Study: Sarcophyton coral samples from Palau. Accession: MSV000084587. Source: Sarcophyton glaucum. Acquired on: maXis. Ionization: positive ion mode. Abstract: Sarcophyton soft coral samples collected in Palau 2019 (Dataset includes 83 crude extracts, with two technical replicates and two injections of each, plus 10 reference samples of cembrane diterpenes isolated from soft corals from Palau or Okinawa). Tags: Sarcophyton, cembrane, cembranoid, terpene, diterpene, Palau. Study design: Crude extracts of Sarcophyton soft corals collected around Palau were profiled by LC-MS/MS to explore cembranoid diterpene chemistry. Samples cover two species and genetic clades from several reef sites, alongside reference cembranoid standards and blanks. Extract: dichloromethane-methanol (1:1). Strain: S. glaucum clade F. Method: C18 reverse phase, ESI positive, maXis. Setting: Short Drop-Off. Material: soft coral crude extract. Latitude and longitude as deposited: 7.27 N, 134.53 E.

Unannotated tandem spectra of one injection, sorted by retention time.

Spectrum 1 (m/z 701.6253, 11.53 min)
95.0526(21) 108.0175(284) 147.0915(21)
186.1275(67) 187.1308(21) 226.1588(31)
228.1826(20) 266.1960(43) 293.1201(54)
293.2726(26) 306.2302(32) 336.3163(1000)
337.3182(162) 338.3249(54) 382.3062(119)
399.2076(37) 400.3170(703) 401.3203(186)
402.3129(44) 416.3208(24) 464.4086(48)
466.4160(23) 504.4444(23) 565.4573(21)
572.4992(25) 634.5710(31) 656.5524(28)
657.5705(21) 698.5737(46) 699.5456(47)
699.5869(50)

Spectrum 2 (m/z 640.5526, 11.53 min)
84.9943(168) 97.0719(28) 137.0713(20)
144.0790(32) 147.0917(19) 149.1102(21)
151.1222(58) 165.1419(27) 175.1224(26)
177.1409(72) 193.1371(22) 195.1540(92)
196.1567(33) 234.0967(37) 267.2497(29)
285.2598(23) 295.1428(21) 295.1822(91)
297.1929(172) 298.2001(55) 299.1980(18)
322.3016(69) 325.2055(25) 341.2049(21)
356.2591(25) 357.2398(19) 386.3024(22)
421.2098(19) 624.5198(29) 625.5403(30)
637.4487(28) 637.5159(62) 637.6288(30)
637.7117(32) 638.5348(382) 640.5519(1000)

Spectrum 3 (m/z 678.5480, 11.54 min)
136.0460(18) 150.0626(13) 178.0983(10)
220.1481(20) 331.2505(21) 358.2979(142)
359.3016(39) 360.3133(26) 361.3155(8)
422.2989(396) 423.3042(98) 424.2990(26)
614.5483(325) 615.5520(144) 616.5542(25)
663.5214(8) 675.5905(15) 678.5471(1000)

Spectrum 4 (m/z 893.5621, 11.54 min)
539.2394(1000) 540.2421(387) 541.2479(78)
583.2271(26) 615.2579(194) 616.2603(86)
617.2640(26) 893.5612(343)

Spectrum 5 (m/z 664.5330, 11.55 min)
123.0947(17) 128.1166(23) 135.0872(20)
136.0466(43) 149.0679(15) 161.1050(17)
172.1089(24) 212.1411(16) 224.1843(19)
293.1224(21) 341.1968(16) 343.2109(18)
344.2831(160) 345.2849(26) 346.2978(19)
362.2881(17) 369.3424(14) 370.3420(27)
408.2841(321) 409.2838(62) 410.2812(24)
466.4557(47) 571.5134(22) 585.5140(17)
599.5012(60) 600.5287(319) 601.5366(98)
602.4393(14) 602.5353(31) 603.4554(70)
604.4612(31) 661.5305(46) 662.4722(17)
662.5571(40) 662.5977(33) 664.5312(1000)

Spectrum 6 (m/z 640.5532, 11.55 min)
84.9941(127) 85.0692(22) 85.9976(23)
97.0687(29) 108.0182(23) 111.0856(41)
117.0230(22) 121.0734(32) 123.0889(35)
135.0896(48) 144.0753(32) 165.1407(37)
170.0942(25) 175.1241(22) 177.1402(40)
193.1350(29) 195.1548(89) 213.1637(22)
261.0969(59) 262.1021(32) 267.1426(35)
267.2531(24) 285.2624(53) 295.1782(72)
297.1925(175) 298.1967(55) 299.1846(64)
322.2964(62) 325.2037(47) 341.2001(67)
356.2715(63) 624.5298(42) 637.5164(123)
638.3408(22) 638.5381(427) 640.5508(1000)

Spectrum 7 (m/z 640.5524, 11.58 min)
81.0342(16) 84.9952(112) 95.0556(15)
123.0877(17) 144.0740(42) 157.0752(18)
161.1094(45) 177.1395(50) 193.1360(25)
195.1549(26) 255.1960(21) 257.1364(29)
261.0930(89) 285.2677(40) 293.1256(14)
295.1799(44) 296.1841(15) 297.1933(152)
298.1929(41) 299.1862(116) 300.1874(14)
322.2960(49) 325.1931(15) 339.1703(17)
341.1960(77) 342.1988(23) 355.2077(17)
358.3081(15) 359.2218(19) 624.5354(46)
625.5366(17) 637.4762(21) 637.5488(37)
637.6075(17) 638.5333(332) 640.5507(1000)

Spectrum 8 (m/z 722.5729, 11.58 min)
104.0764(34) 109.0331(7) 132.0740(26)
133.0777(9) 152.0433(7) 185.0158(7)
212.1804(8) 267.1495(10) 341.1976(7)
349.1851(7) 374.2962(103) 375.2944(36)
376.3076(16) 377.2998(7) 438.2943(212)
439.2984(54) 440.2992(16) 448.3356(8)
491.2419(7) 494.4867(9) 496.4330(18)
497.4371(11) 551.3189(8) 591.4775(24)
658.5023(7) 658.5765(178) 659.5794(92)
660.5807(19) 685.4402(31) 686.4448(11)
707.5594(7) 708.5416(9) 719.5628(43)
719.6271(18) 720.5620(32) 722.5735(1000)

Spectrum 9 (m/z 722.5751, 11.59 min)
104.0765(41) 132.0759(18) 152.0437(6)
162.0898(7) 195.0789(7) 212.1836(7)
215.1618(6) 306.2250(6) 307.1934(11)
307.2524(7) 317.2030(6) 323.1383(7)
324.2110(6) 358.3016(10) 359.2875(7)
374.2942(127) 375.2947(26) 376.3063(16)
377.2992(6) 438.2941(223) 439.2975(60)
440.2872(17) 496.4319(12) 497.4312(11)
501.4686(8) 591.4766(9) 642.5828(6)
643.5997(8) 658.5762(202) 659.5750(86)
660.5747(20) 685.4347(25) 707.5729(6)
719.5593(33) 720.5798(24) 722.5748(1000)

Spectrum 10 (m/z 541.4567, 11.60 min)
137.0355(54) 181.0636(72) 191.0838(52)
221.0968(47) 235.1139(62) 236.1437(43)
237.0874(84) 256.2469(41) 264.2550(58)
265.2580(47) 268.2155(54) 282.2662(110)
283.2586(79) 300.3140(127) 301.3171(52)
311.1402(60) 351.1656(50) 538.2876(49)
538.5142(69) 538.6174(150) 539.2797(77)
539.5132(58) 541.4555(1000)

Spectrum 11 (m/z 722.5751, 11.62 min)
104.0768(18) 152.0434(10) 166.0613(11)
307.2494(11) 374.2946(128) 375.2982(35)
376.3072(18) 438.2965(283) 439.2998(71)
440.2990(19) 441.3059(6) 496.4299(7)
501.4646(10) 587.5360(9) 588.5408(9)
591.4771(32) 642.5801(8) 658.5772(227)
659.5797(98) 660.5801(21) 685.4353(14)
707.5518(8) 708.5579(8) 719.5612(15)
720.5495(10) 722.5749(1000)

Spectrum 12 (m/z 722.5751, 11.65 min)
104.0756(17) 152.0426(15) 307.1878(6)
307.2458(10) 374.2941(136) 375.2975(44)
376.3085(11) 438.2961(291) 439.3011(72)
440.2949(18) 501.4606(10) 587.5306(6)
591.4698(13) 642.5790(8) 658.5762(209)
659.5792(106) 660.5786(20) 685.4390(9)
707.5594(8) 719.5363(18) 720.5505(11)
722.5743(1000)

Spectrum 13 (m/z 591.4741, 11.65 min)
81.0348(11) 95.0159(12) 107.0542(17)
119.0601(11) 121.0355(11) 121.0733(16)
123.0140(11) 147.0909(15) 161.1107(26)
171.0926(16) 173.1072(19) 187.0952(12)
196.0738(18) 250.0943(13) 262.2370(34)
303.2533(11) 304.2554(15) 307.1908(295)
308.1557(11) 308.1986(57) 309.2031(12)
327.3225(13) 331.2570(25) 332.2632(14)
335.2460(18) 337.2025(19) 347.2466(20)
349.2625(36) 562.4971(18) 572.5222(13)
588.5009(37) 588.5526(89) 589.4189(30)
589.4756(25) 589.5628(23) 591.4727(1000)

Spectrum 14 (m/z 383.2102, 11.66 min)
81.0352(25) 93.0343(33) 104.9635(24)
105.0379(47) 107.0535(30) 109.0704(26)
161.0756(44) 169.0232(35) 195.0795(28)
197.1111(34) 209.0566(71) 307.1356(27)
323.1861(143) 325.2024(129) 326.2024(34)
341.1983(41) 381.1723(50) 381.1942(59)
381.2440(27) 383.2106(1000)

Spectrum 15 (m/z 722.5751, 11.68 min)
104.0762(8) 152.0443(10) 307.2496(12)
358.2983(9) 374.2936(136) 375.2991(40)
376.3058(14) 377.3094(7) 423.2775(7)
438.2961(324) 439.2982(77) 440.3024(20)
501.4637(8) 587.5377(9) 642.5790(7)
658.5750(214) 659.5771(105) 660.5836(30)
685.4384(13) 719.5574(16) 722.5745(1000)

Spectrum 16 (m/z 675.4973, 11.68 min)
228.1779(24) 293.1226(1000) 294.1262(154)
422.3008(38) 614.5515(41) 615.4551(21)
672.5576(23) 673.5281(32) 675.4979(841)

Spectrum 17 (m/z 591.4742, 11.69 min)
75.0653(11) 93.0375(23) 95.0162(11)
109.0693(19) 121.0695(12) 131.0592(17)
135.0527(14) 135.0856(12) 145.0742(13)
149.0707(36) 159.0930(17) 161.1122(11)
173.1091(18) 177.0655(17) 183.0925(20)
189.1056(11) 213.1446(13) 285.2099(12)
307.1901(184) 308.1960(80) 321.2264(29)
325.2035(11) 331.2540(34) 335.2519(59)
336.2580(12) 349.2657(25) 356.3819(12)
562.5004(11) 573.5269(26) 574.5253(14)
588.5547(36) 589.3964(45) 589.5095(22)
589.5517(26) 589.9213(22) 591.4744(1000)

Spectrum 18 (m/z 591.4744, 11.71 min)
82.0387(11) 93.0380(13) 95.0166(40)
109.0358(11) 119.0581(14) 121.0703(9)
135.0921(10) 145.0742(11) 149.0685(21)
159.0917(14) 161.0729(12) 161.1063(11)
175.0888(9) 179.1197(8) 189.1413(12)
197.0582(11) 217.1402(12) 262.2417(15)
285.2125(12) 290.2350(8) 303.2585(8)
304.2561(8) 307.1915(287) 307.2552(7)
308.1956(53) 320.2363(8) 325.2050(18)
331.2509(24) 335.2495(11) 336.2547(9)
349.2657(13) 573.5383(8) 588.5521(27)
589.4247(17) 589.4946(18) 591.4730(1000)

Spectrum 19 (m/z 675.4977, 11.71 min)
186.1264(22) 228.1806(37) 293.1228(1000)
294.1276(112) 422.2957(45) 614.5535(21)
672.5127(25) 672.5594(23) 673.5010(20)
673.5581(28) 675.4966(841)

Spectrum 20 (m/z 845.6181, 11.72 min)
128.1154(15) 187.1290(10) 207.0831(15)
210.1673(8) 224.1818(28) 228.1333(8)
233.0564(8) 235.0784(19) 251.0861(14)
279.0745(92) 280.0751(12) 297.0816(56)
298.0882(14) 341.2971(8) 409.2100(9)
509.3983(9) 565.2476(9) 621.3828(8)
673.4641(34) 674.4680(16) 722.5489(8)
733.4890(43) 734.4864(11) 735.5121(8)
781.6179(22) 781.7419(8) 785.5963(67)
786.5922(51) 842.6534(87) 842.7596(8)
843.5208(12) 843.6588(63) 845.6181(1000)

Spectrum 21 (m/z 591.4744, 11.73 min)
81.0351(6) 95.0167(59) 107.0548(9)
119.0566(10) 121.0728(8) 131.0582(11)
133.0727(6) 135.0578(6) 135.0899(9)
145.0767(5) 147.0916(7) 149.0712(26)
150.0740(7) 157.0767(5) 159.0919(7)
161.0737(18) 161.1078(7) 163.0867(6)
173.1119(6) 201.1105(5) 285.2093(9)
307.1910(189) 307.2425(8) 308.1958(42)
309.2014(8) 320.2315(6) 321.2299(5)
325.2052(11) 349.2646(6) 573.5212(6)
588.5582(8) 589.4307(8) 591.4732(1000)

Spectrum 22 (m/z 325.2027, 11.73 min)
90.9434(64) 123.0129(59) 167.9703(57)
177.0671(61) 230.8481(60) 233.8812(63)
253.0948(69) 265.0905(87) 279.1072(52)
279.8961(68) 282.3010(155) 283.3071(78)
323.1313(121) 323.1877(149) 325.2024(1000)

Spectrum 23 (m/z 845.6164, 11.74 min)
109.0698(11) 128.1167(13) 132.0778(10)
189.0665(10) 207.0842(27) 214.1651(16)
224.1841(11) 235.0816(36) 261.0645(11)
279.0717(149) 280.0752(27) 297.0846(38)
298.0863(14) 299.0834(12) 373.1914(11)
515.4437(11) 564.2442(11) 565.2407(10)
593.4178(11) 621.3602(12) 673.4761(35)
674.4618(25) 675.4805(12) 733.4902(44)
735.5065(10) 781.6176(17) 782.6202(14)
785.5956(80) 786.6060(49) 791.5442(10)
829.6432(12) 842.6482(69) 843.4948(10)
843.6487(55) 843.7199(13) 845.6169(1000)

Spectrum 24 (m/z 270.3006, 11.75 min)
97.0702(47) 114.0979(19) 121.0356(18)
121.0723(24) 184.1842(20) 186.2012(241)
187.2031(40) 226.2355(153) 227.2378(17)
254.2361(23) 270.3009(1000)

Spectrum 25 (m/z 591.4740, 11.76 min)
95.0169(46) 107.0550(8) 121.0725(5)
131.0591(6) 135.0899(8) 145.0773(9)
147.0911(7) 149.0704(31) 161.0716(6)
161.1080(5) 163.0886(6) 173.1093(8)
285.2057(13) 307.1908(197) 308.1938(42)
325.2036(8) 335.2454(5) 591.4736(1000)

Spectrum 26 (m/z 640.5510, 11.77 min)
84.9943(175) 95.0534(25) 100.0820(29)
107.0591(14) 111.0881(15) 117.0248(26)
135.0874(18) 144.0759(39) 177.1405(35)
181.0612(17) 193.1366(16) 195.1529(101)
199.1295(24) 213.1393(15) 261.0935(20)
263.1078(17) 267.2495(26) 285.2629(16)
295.1753(84) 297.1921(242) 298.1972(51)
299.1898(63) 323.1308(18) 325.2226(24)
341.1975(32) 351.1675(15) 356.2724(31)
383.3502(17) 421.2724(13) 621.5566(16)
624.5339(47) 625.5297(19) 637.5300(27)
637.6360(23) 638.5328(280) 640.5507(1000)

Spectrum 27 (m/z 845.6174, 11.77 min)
207.0793(20) 217.0692(20) 224.1833(29)
233.0653(44) 235.0884(15) 261.0666(18)
279.0720(211) 280.0709(23) 281.0813(17)
297.0836(185) 298.0843(44) 346.1997(21)
373.1848(27) 374.1989(16) 544.3613(20)
561.3449(17) 621.3746(18) 651.5944(15)
673.4634(27) 674.4753(24) 675.4785(19)
709.6031(17) 733.4824(42) 734.4809(21)
739.5694(25) 781.6202(21) 782.6276(26)
785.5904(78) 786.5928(31) 842.6392(50)
842.7228(17) 843.5448(20) 843.6390(42)
843.7397(20) 845.6149(1000)

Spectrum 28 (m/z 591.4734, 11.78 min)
93.0377(6) 95.0169(54) 107.0553(9)
109.0712(6) 119.0566(8) 121.0723(11)
131.0583(8) 133.0736(8) 135.0889(7)
145.0757(9) 149.0706(28) 150.0739(5)
159.0921(7) 161.0720(12) 161.1087(7)
163.0898(7) 285.2071(13) 307.1902(189)
307.2496(6) 308.1943(44) 325.2025(5)
591.4728(1000)

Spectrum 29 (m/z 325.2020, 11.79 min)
165.0268(62) 177.0669(55) 215.8688(127)
228.8782(50) 233.8808(95) 282.2994(358)
283.3018(78) 323.1494(91) 323.1834(194)
325.2017(1000)

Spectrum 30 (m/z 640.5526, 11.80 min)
76.0421(19) 84.9952(137) 109.0712(17)
122.0664(17) 123.0886(19) 135.0871(21)
144.0749(36) 147.0915(29) 151.1223(22)
171.0453(32) 177.1401(48) 189.0658(15)
193.1328(28) 195.1525(51) 262.1694(15)
267.2528(32) 275.1118(40) 285.2606(43)
295.1740(52) 296.1771(22) 297.1937(232)
298.1927(32) 299.1872(45) 303.2779(16)
325.2179(19) 341.2029(17) 356.2874(22)
437.1837(20) 606.5436(24) 624.5290(45)
625.5380(25) 637.4624(29) 637.5219(53)
637.6364(32) 638.5376(301) 640.5497(1000)

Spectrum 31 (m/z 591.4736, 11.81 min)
93.0378(7) 95.0171(41) 107.0553(10)
119.0569(8) 121.0720(11) 131.0589(10)
133.0736(7) 135.0902(12) 145.0748(9)
147.0919(6) 149.0703(26) 159.0918(7)
161.0724(10) 161.1100(5) 173.1095(5)
285.2066(8) 307.1902(175) 307.2451(5)
308.1945(37) 335.2445(10) 591.4733(1000)

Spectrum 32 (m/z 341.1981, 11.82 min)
124.0544(23) 173.1088(30) 339.1848(200)
341.1979(1000)

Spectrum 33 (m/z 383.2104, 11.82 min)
105.0410(46) 107.0545(43) 109.0701(41)
121.0358(54) 123.0091(28) 125.0321(26)
133.0733(29) 159.0925(31) 175.1277(26)
195.0776(27) 209.0565(31) 223.0780(26)
237.0917(40) 323.1868(141) 324.1917(42)
325.2034(151) 341.1982(83) 381.1773(39)
383.2109(1000)

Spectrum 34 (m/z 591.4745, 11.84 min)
95.0167(24) 95.0537(10) 109.0349(6)
119.0574(6) 121.0726(8) 131.0597(8)
135.0891(8) 145.0759(5) 149.0710(17)
159.0903(7) 173.1087(7) 175.0879(6)
285.2031(6) 307.1898(101) 308.1957(24)
331.2532(7) 335.2452(19) 588.5522(12)
591.4739(1000)

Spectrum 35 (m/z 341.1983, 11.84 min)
209.0573(63) 297.3216(35) 323.1855(49)
339.1816(177) 341.1970(1000)

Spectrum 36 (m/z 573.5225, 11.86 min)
95.0530(24) 105.0401(20) 109.0341(12)
109.0739(15) 121.0725(11) 123.0527(45)
124.0538(11) 147.0901(9) 151.0857(12)
161.1085(11) 165.1069(12) 167.1171(12)
175.1241(11) 179.1208(352) 180.1251(40)
193.1404(19) 203.1119(10) 263.1874(19)
281.1997(15) 289.2430(14) 293.2019(14)
294.2025(19) 317.2716(14) 321.2321(10)
331.2509(140) 332.2563(37) 349.2626(262)
350.2643(44) 377.2971(17) 490.4578(14)
517.4638(23) 518.4583(10) 555.5164(11)
570.4888(11) 571.4956(13) 573.5229(1000)

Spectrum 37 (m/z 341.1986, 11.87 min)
123.0123(35) 165.0277(37) 298.9764(31)
339.1787(194) 341.1987(1000)

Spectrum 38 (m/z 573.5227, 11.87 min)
81.0361(15) 95.0532(13) 99.0527(15)
119.0587(13) 123.0524(24) 133.0746(10)
147.0920(21) 149.1057(15) 161.1082(10)
165.1034(11) 167.1180(22) 179.1213(442)
180.1264(31) 185.1116(11) 189.1400(11)
193.1384(26) 233.1713(13) 289.2352(13)
293.1982(34) 294.2020(15) 303.2556(19)
304.2546(12) 313.2372(14) 320.2446(12)
331.2522(129) 332.2563(41) 349.2638(276)
350.2666(65) 351.2699(21) 437.1921(23)
517.4599(30) 518.4627(15) 524.4952(14)
555.5120(26) 571.3234(10) 573.5225(1000)

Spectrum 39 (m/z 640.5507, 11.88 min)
74.0588(23) 81.0355(22) 84.9944(125)
85.0687(47) 95.0519(39) 123.0891(22)
135.0891(30) 137.1046(22) 144.0762(24)
147.0894(37) 151.1238(37) 161.1135(20)
165.1386(18) 177.1424(45) 193.1379(50)
195.1527(73) 196.1588(27) 261.0948(36)
267.2543(77) 275.1105(40) 285.2640(36)
295.1764(87) 296.1819(27) 297.1917(252)
298.1973(52) 299.1901(28) 303.2742(38)
325.2057(32) 341.1963(19) 356.2761(24)
383.3592(31) 624.5359(21) 637.5353(43)
637.6901(22) 638.5331(321) 640.5508(1000)

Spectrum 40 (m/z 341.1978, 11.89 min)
95.0531(33) 119.0594(35) 183.0401(30)
237.1363(32) 297.3257(32) 339.1828(126)
341.1982(1000)
